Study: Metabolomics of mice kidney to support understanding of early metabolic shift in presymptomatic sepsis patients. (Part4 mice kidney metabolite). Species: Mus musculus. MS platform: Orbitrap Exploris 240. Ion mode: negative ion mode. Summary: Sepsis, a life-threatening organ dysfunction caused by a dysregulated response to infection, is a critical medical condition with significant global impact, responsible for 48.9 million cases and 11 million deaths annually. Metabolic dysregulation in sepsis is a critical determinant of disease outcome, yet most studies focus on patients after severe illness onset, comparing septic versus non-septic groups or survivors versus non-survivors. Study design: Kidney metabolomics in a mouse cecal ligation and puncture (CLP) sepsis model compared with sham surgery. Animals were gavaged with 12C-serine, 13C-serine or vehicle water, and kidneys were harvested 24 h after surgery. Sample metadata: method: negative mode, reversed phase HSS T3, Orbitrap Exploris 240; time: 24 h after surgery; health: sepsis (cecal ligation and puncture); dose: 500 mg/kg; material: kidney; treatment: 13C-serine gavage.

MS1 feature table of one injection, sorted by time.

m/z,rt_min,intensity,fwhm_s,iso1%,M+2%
670.311,6.69,5.2e4,3,-,-
347.092,6.69,4.4e4,3,-,-
364.188,6.70,3.0e5,5,20,-
487.109,6.70,1.8e5,3,-,-
261.124,6.70,1.3e5,3,-,-
409.091,6.70,1.2e5,3,-,-
373.115,6.70,9.8e4,3,-,-
452.182,6.70,9.4e4,3,-,-
791.906,6.70,9.3e4,2,122,-
458.262,6.70,8.8e4,3,-,-
436.111,6.70,8.3e4,3,-,-
594.278,6.70,8.2e4,3,-,-
548.273,6.70,7.2e4,5,-,-
283.084,6.70,6.9e4,3,-,-
419.121,6.70,6.7e4,3,-,-
559.259,6.70,6.4e4,3,-,-
572.256,6.70,6.4e4,3,-,-
478.181,6.70,6.2e4,5,-,-
503.180,6.71,2.1e5,3,-,-
444.196,6.71,1.9e5,3,-,-
334.123,6.71,1.8e5,4,-,-
425.163,6.71,1.4e5,3,-,-
428.251,6.71,1.3e5,3,-,-
662.266,6.71,1.1e5,3,-,-
440.035,6.71,9.3e4,3,-,-
530.247,6.71,8.5e4,3,-,-
542.243,6.71,7.3e4,3,-,-
389.186,6.71,5.8e4,6,-,-
584.249,6.71,4.9e4,3,-,-
627.296,6.71,4.3e4,5,-,-
273.146,6.72,3.4e5,3,-,-
415.220,6.72,1.5e5,3,-,-
405.251,6.74,2.0e5,3,-,-
518.335,6.74,1.5e5,3,-,-
225.008,6.74,1.5e5,7,-,-
797.415,6.74,1.4e5,3,40,-
392.183,6.74,1.3e5,3,-,-
529.212,6.74,1.2e5,3,-,-
341.935,6.74,8.1e4,4,-,-
371.230,6.75,2.8e5,3,18,-
